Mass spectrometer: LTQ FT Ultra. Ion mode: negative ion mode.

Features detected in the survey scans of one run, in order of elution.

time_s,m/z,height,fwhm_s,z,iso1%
482,665.211,6.4e3,41,-,-
482,413.073,6.0e3,236,-,-
482,479.131,5.2e3,142,-,-
482,489.125,4.1e3,175,-,-
482,315.109,3.1e3,30,-,-
482,537.173,3.1e3,21,-,-
482,190.455,3.0e3,7,-,-
482,496.110,2.9e3,23,-,-
482,394.151,2.8e3,38,-,-
482,406.115,2.8e3,25,-,-
482,455.131,2.6e3,30,-,-
482,514.157,2.5e3,21,-,-
484,436.125,5.7e3,175,-,-
484,382.115,4.6e3,75,-,-
484,442.136,4.6e3,105,-,-
484,463.089,4.6e3,128,-,-
484,521.142,4.1e3,97,-,-
484,526.129,4.0e3,85,-,-
484,443.193,3.8e3,37,-,-
484,436.162,3.3e3,14,-,-
484,424.162,2.9e3,50,-,-
484,458.103,2.7e3,41,-,-
484,556.139,2.2e3,11,-,-
486,468.115,5.5e3,150,-,-
486,515.105,5.4e3,160,-,-
486,569.115,3.8e3,139,-,-
486,436.134,3.4e3,16,-,-
486,391.115,3.2e3,20,-,-
486,392.135,2.7e3,13,-,-
486,489.152,2.5e3,14,-,-
486,517.193,2.2e3,9,-,-
486,368.135,2.2e3,14,-,-
488,444.123,5.2e3,124,-,-
488,477.152,5.1e3,92,-,-
488,449.157,5.0e3,189,-,-
488,524.141,4.8e3,81,-,-
488,430.144,4.3e3,102,-,-
488,433.126,3.5e3,96,-,-
488,395.062,3.3e3,13,-,-
488,516.145,2.9e3,16,-,-
488,542.160,2.5e3,29,-,-
490,481.147,5.0e3,181,-,-
490,519.162,4.1e3,16,-,-
490,551.105,4.0e3,72,-,-
490,627.157,3.5e3,20,-,-
490,456.152,3.2e3,62,-,-
490,522.126,3.2e3,48,-,-
490,597.219,2.8e3,20,-,-
490,603.194,2.6e3,14,-,-
491,440.157,4.5e3,145,-,-
493,814.555,5.2e3,38,-,-
493,545.152,4.8e3,193,-,-
493,599.199,4.8e3,34,-,-
493,424.097,4.1e3,119,-,-
493,503.178,3.7e3,21,-,-
493,549.125,3.7e3,67,-,-
493,433.162,3.4e3,16,-,-
493,682.422,3.3e3,11,-,-
493,512.113,2.8e3,7,-,-
493,448.137,2.4e3,20,-,-
495,491.168,3.3e3,36,-,-
495,439.198,3.2e3,18,-,-
497,517.157,5.2e3,166,-,-
497,297.098,4.3e3,145,-,-
497,440.092,4.1e3,130,-,-
497,355.067,3.8e3,9,-,-
497,453.116,3.2e3,13,-,-
497,424.089,3.0e3,23,-,-
497,494.139,2.8e3,13,-,-
497,379.115,2.7e3,16,-,-
499,405.084,3.3e3,18,-,-
499,535.109,3.3e3,43,-,-
499,461.157,3.1e3,21,-,-
499,467.167,3.0e3,27,-,-
499,395.146,2.9e3,41,-,-
499,478.172,2.6e3,18,-,-
500,387.094,6.1e3,177,-,-
500,480.152,5.8e3,174,-,-
500,417.141,5.3e3,226,-,-
500,585.147,5.2e3,202,-,-
500,437.157,4.8e3,151,-,-
500,540.181,3.1e3,20,-,-
500,407.172,2.9e3,16,-,-
500,637.214,2.9e3,18,-,-
500,285.098,2.3e3,9,-,-
502,190.443,2.8e3,11,-,-
504,814.514,6.0e3,25,-,-
504,494.131,5.4e3,19,-,-
504,543.209,3.6e3,18,-,-
506,479.084,6.5e3,72,-,-
506,538.157,3.7e3,37,-,-
506,498.162,3.3e3,23,-,-
506,398.146,3.1e3,21,-,-
507,475.146,4.5e3,98,-,-
507,641.173,4.4e3,67,-,-
507,591.172,4.2e3,19,-,-
509,398.110,3.9e3,25,-,-
509,639.157,3.6e3,12,-,-
509,408.139,3.5e3,21,-,-
509,669.205,3.1e3,14,-,-
511,539.105,5.2e3,163,-,-
511,492.152,4.5e3,94,-,-
511,514.129,4.0e3,115,-,-
511,635.163,3.1e3,23,-,-
511,380.099,3.1e3,37,-,-
513,400.133,6.2e3,148,-,-
513,583.131,5.9e3,137,-,-
513,396.102,5.7e3,121,-,-
513,609.147,5.1e3,91,-,-
513,478.136,4.7e3,156,-,-
513,484.191,4.5e3,18,-,-
513,448.125,4.4e3,84,-,-
513,489.162,4.4e3,155,-,-
513,419.146,4.3e3,111,-,-
513,370.123,4.1e3,32,-,-
513,577.157,4.1e3,51,-,-
513,495.162,4.0e3,25,-,-
513,545.188,4.0e3,81,-,-
513,565.120,3.9e3,77,-,-
513,436.162,3.9e3,19,-,-
513,559.131,3.5e3,12,-,-
513,508.183,3.3e3,19,-,-
513,475.161,3.2e3,12,-,-
513,431.146,2.9e3,10,-,-
513,213.250,2.6e3,9,-,-
513,213.252,2.4e3,10,-,-
514,465.152,5.5e3,186,-,-
514,635.199,3.7e3,32,-,-
514,299.114,3.6e3,14,-,-
514,547.146,3.0e3,19,-,-
516,365.088,6.5e3,149,-,-
516,573.147,4.4e3,121,-,-
516,329.124,3.8e3,87,-,-
516,439.198,3.6e3,14,-,-
516,470.103,3.6e3,126,-,-
516,433.162,3.2e3,16,-,-
516,507.126,3.0e3,12,-,-
518,408.130,5.5e3,173,-,-
518,559.167,5.3e3,145,-,-
518,489.141,3.9e3,32,-,-
518,568.168,3.5e3,9,-,-
518,449.074,3.1e3,16,-,-
520,500.150,5.6e3,180,-,-
520,475.125,3.9e3,39,-,-
520,422.154,3.4e3,16,-,-
520,450.113,3.2e3,11,-,-
520,454.172,2.9e3,12,-,-
520,519.114,2.8e3,26,-,-
521,392.135,4.0e3,42,-,-
521,421.162,3.9e3,23,-,-
521,447.141,3.7e3,122,-,-
521,552.173,3.2e3,12,-,-
521,417.120,3.0e3,11,-,-
521,492.115,2.5e3,30,-,-
523,579.136,5.5e3,99,-,-
523,571.131,4.3e3,177,-,-
523,510.134,4.3e3,63,-,-
523,510.126,4.1e3,120,-,-
523,335.114,4.1e3,47,-,-
523,682.449,3.9e3,11,-,-
525,484.118,5.3e3,168,-,-
525,412.125,4.8e3,197,-,-
525,629.173,3.6e3,33,-,-
525,627.157,3.5e3,37,-,-
525,343.140,3.0e3,34,-,-
527,653.173,4.3e3,92,-,-
527,406.115,3.7e3,61,-,-
527,450.149,3.6e3,34,-,-
527,508.154,3.4e3,19,-,-
527,519.162,2.7e3,9,-,-
527,522.126,2.7e3,16,-,-
529,613.178,6.0e3,182,-,-
529,599.126,2.8e3,12,-,-
530,447.130,5.6e3,53,-,-
530,669.204,4.0e3,16,-,-
532,431.156,5.5e3,158,-,-
532,510.162,4.9e3,101,-,-
532,405.084,4.4e3,45,-,-
532,565.120,4.0e3,14,-,-
532,524.142,3.4e3,11,-,-
532,582.188,3.0e3,37,-,-
532,213.249,2.4e3,12,-,-
534,524.149,4.4e3,64,-,-
534,538.165,4.0e3,19,-,-
534,528.144,3.7e3,109,-,-
534,526.157,3.4e3,105,-,-
534,663.194,3.3e3,12,-,-
534,397.187,3.2e3,19,-,-
534,585.220,3.2e3,17,-,-
534,366.120,3.1e3,17,-,-
534,495.078,2.8e3,19,-,-
536,452.157,6.0e3,167,-,-
536,595.131,4.4e3,136,-,-
536,456.152,3.3e3,26,-,-
536,365.161,3.1e3,14,-,-
537,597.147,6.4e3,151,-,-
537,454.108,5.3e3,181,-,-
537,499.219,4.6e3,44,-,-
537,553.230,3.9e3,14,-,-
537,605.188,3.7e3,28,-,-
537,635.162,3.3e3,21,-,-
539,414.149,6.4e3,214,-,-
539,416.128,4.6e3,56,-,-
539,573.147,3.7e3,23,-,-
539,394.151,3.6e3,44,-,-
539,523.157,3.4e3,12,-,-
539,471.079,3.0e3,21,-,-
541,337.093,5.9e3,220,-,-
541,414.113,5.5e3,160,-,-
541,464.157,5.4e3,81,-,-
541,430.144,4.8e3,33,-,-
541,190.431,4.3e3,17,-,-
541,643.188,3.9e3,35,-,-
541,434.146,3.5e3,72,-,-
543,665.233,5.9e3,16,-,-
543,601.178,5.2e3,80,-,-
543,503.178,4.1e3,65,-,-
543,629.209,3.7e3,19,-,-
543,407.146,3.3e3,44,-,-
543,552.176,2.9e3,21,-,-
544,393.083,6.6e3,140,-,-
544,500.186,4.1e3,45,-,-
544,367.067,2.7e3,19,-,-
544,213.246,2.6e3,51,-,-
546,549.125,5.3e3,75,-,-
546,522.162,4.9e3,91,-,-
546,517.193,4.5e3,42,-,-
546,382.115,3.6e3,14,-,-
546,514.129,3.5e3,12,-,-
546,329.088,3.1e3,16,-,-
546,213.249,2.6e3,14,-,-
548,508.147,4.5e3,144,-,-
548,496.183,2.5e3,21,-,-
549,450.141,6.5e3,156,-,-
549,461.110,5.3e3,146,-,-
549,313.093,4.8e3,128,-,-
549,472.118,4.6e3,26,-,-
549,682.449,4.4e3,16,-,-
549,535.109,3.7e3,21,-,-
549,450.177,3.3e3,24,-,-
549,190.450,3.2e3,14,-,-
549,526.129,2.9e3,38,-,-
551,526.165,5.4e3,126,-,-
551,611.162,5.2e3,210,-,-
551,619.168,3.5e3,24,-,-
551,554.196,3.0e3,17,-,-
551,506.167,2.8e3,12,-,-
553,667.189,4.3e3,73,-,-
553,479.167,3.8e3,51,-,-
553,327.145,3.7e3,28,-,-
555,561.162,4.9e3,10,-,-
555,493.147,4.2e3,19,-,-
555,601.214,3.2e3,21,-,-
555,423.141,3.2e3,9,-,-
555,394.151,3.1e3,9,-,-
556,311.114,6.0e3,184,-,-
556,627.194,5.8e3,235,-,-
556,410.146,5.6e3,115,-,-
558,472.155,6.0e3,163,-,-
558,514.165,5.1e3,195,-,-
558,503.141,4.6e3,28,-,-
558,394.159,4.4e3,16,-,-
558,424.162,4.4e3,92,-,-
558,533.130,4.4e3,47,-,-
558,448.125,3.7e3,33,-,-
558,615.157,3.3e3,16,-,-
558,447.141,3.3e3,28,-,-
560,494.131,6.2e3,51,-,-
560,531.173,5.2e3,146,-,-
560,480.123,5.0e3,73,-,-
560,496.118,3.8e3,43,-,-
560,491.167,3.7e3,38,-,-
562,512.150,6.1e3,177,-,-
562,615.194,4.9e3,111,-,-
562,573.183,4.8e3,133,-,-
562,524.178,4.3e3,21,-,-
562,655.225,4.0e3,35,-,-
562,669.204,4.0e3,16,-,-
562,565.120,3.7e3,40,-,-
562,569.115,3.2e3,28,-,-
562,213.257,2.7e3,19,-,-
563,623.162,5.4e3,78,-,-
563,384.138,5.4e3,225,-,-
563,682.430,5.2e3,12,-,-
563,492.152,4.3e3,68,-,-
563,563.214,4.1e3,31,-,-
563,655.189,3.8e3,66,-,-
563,539.105,3.8e3,10,-,-
563,575.177,3.7e3,17,-,-
563,737.231,3.5e3,14,-,-
563,438.177,3.4e3,12,-,-
563,629.173,2.7e3,14,-,-
565,528.181,5.2e3,89,-,-
565,524.149,4.5e3,21,-,-
565,410.110,3.5e3,10,-,-
565,526.157,3.3e3,12,-,-
567,422.118,4.5e3,137,-,-
567,453.214,4.5e3,24,-,-
569,547.146,5.2e3,50,-,-
569,482.167,4.9e3,155,-,-
569,410.146,4.5e3,65,-,-
569,327.145,4.4e3,9,-,-
569,641.173,4.3e3,36,-,-
569,461.182,4.3e3,10,-,-
569,408.102,4.1e3,16,-,-
569,313.093,4.0e3,26,-,-
569,571.131,3.9e3,12,-,-
569,434.146,3.8e3,66,-,-
570,382.123,4.8e3,203,-,-
570,667.225,4.4e3,52,-,-
570,386.118,4.0e3,30,-,-
570,466.172,3.7e3,91,-,-
570,450.113,3.0e3,14,-,-
572,438.185,4.2e3,30,-,-
572,477.152,3.9e3,24,-,-
572,405.083,3.6e3,31,-,-
572,475.092,2.7e3,21,-,-
574,639.194,5.6e3,205,-,-
574,309.098,4.5e3,108,-,-
574,430.144,4.1e3,28,-,-
574,540.144,3.5e3,21,-,-
576,540.181,5.1e3,64,-,-
576,682.428,4.5e3,7,-,-
576,539.105,4.3e3,12,-,-
576,556.176,4.0e3,50,-,-
577,398.154,6.6e3,112,-,-
577,563.141,6.5e3,91,-,-
577,641.209,6.2e3,135,-,-
577,651.194,5.5e3,164,-,-
577,545.188,4.8e3,61,-,-
577,605.151,4.4e3,17,-,-
577,420.130,3.9e3,150,-,-
577,536.185,3.2e3,17,-,-
577,213.250,2.7e3,35,-,-
579,377.125,6.1e3,64,-,-
579,441.068,3.3e3,24,-,-
579,349.093,2.9e3,19,-,-
581,519.114,4.8e3,38,-,-
581,582.191,4.1e3,87,-,-
581,639.157,4.0e3,26,-,-
583,524.150,5.1e3,40,-,-
583,458.175,3.9e3,59,-,-
583,627.157,3.4e3,16,-,-
583,709.235,3.2e3,7,-,-
583,735.252,2.9e3,12,-,-
584,445.172,6.3e3,112,-,-
584,393.083,5.4e3,63,-,-
584,464.128,3.9e3,49,-,-
584,609.147,3.6e3,19,-,-
586,462.141,4.5e3,40,-,-
586,575.214,4.1e3,17,-,-
586,459.131,3.5e3,33,-,-
586,681.204,3.4e3,31,-,-
586,508.183,3.3e3,10,-,-
586,213.258,2.7e3,9,-,-
588,422.146,5.5e3,190,-,-
588,552.180,4.3e3,51,-,-
588,510.134,4.2e3,54,-,-
588,667.225,4.1e3,12,-,-
588,506.167,4.0e3,10,-,-
588,394.151,3.8e3,31,-,-
588,599.235,3.7e3,28,-,-
588,568.212,3.6e3,17,-,-
588,213.249,2.9e3,54,-,-
588,213.254,2.7e3,16,-,-
589,494.139,4.6e3,171,-,-
589,643.188,3.8e3,9,-,-
589,583.131,3.3e3,14,-,-
589,555.245,3.2e3,21,-,-
589,540.144,3.0e3,9,-,-
589,464.156,2.9e3,10,-,-
591,478.172,4.1e3,28,-,-
591,671.220,3.9e3,23,-,-
591,457.208,3.6e3,23,-,-
593,619.204,4.3e3,21,-,-
593,510.162,4.0e3,77,-,-
593,441.213,3.6e3,14,-,-
593,447.097,3.2e3,19,-,-
595,649.178,4.3e3,28,-,-
595,392.135,3.8e3,19,-,-
595,503.178,3.6e3,14,-,-
595,693.205,3.5e3,19,-,-
595,486.134,3.3e3,21,-,-
596,487.110,3.2e3,25,-,-
598,625.251,3.8e3,16,-,-
598,503.193,3.6e3,10,-,-
600,522.170,5.9e3,197,-,-
600,325.093,4.1e3,47,-,-
600,438.177,3.6e3,23,-,-
600,461.157,3.5e3,19,-,-
600,697.236,2.9e3,26,-,-
602,599.199,6.0e3,155,-,-
602,543.209,5.6e3,210,-,-
602,459.188,4.9e3,160,-,-
602,587.199,4.5e3,169,-,-
602,559.167,3.5e3,19,-,-
602,653.173,3.3e3,19,-,-
603,538.165,3.9e3,52,-,-
603,420.139,3.8e3,12,-,-
603,566.195,3.6e3,28,-,-
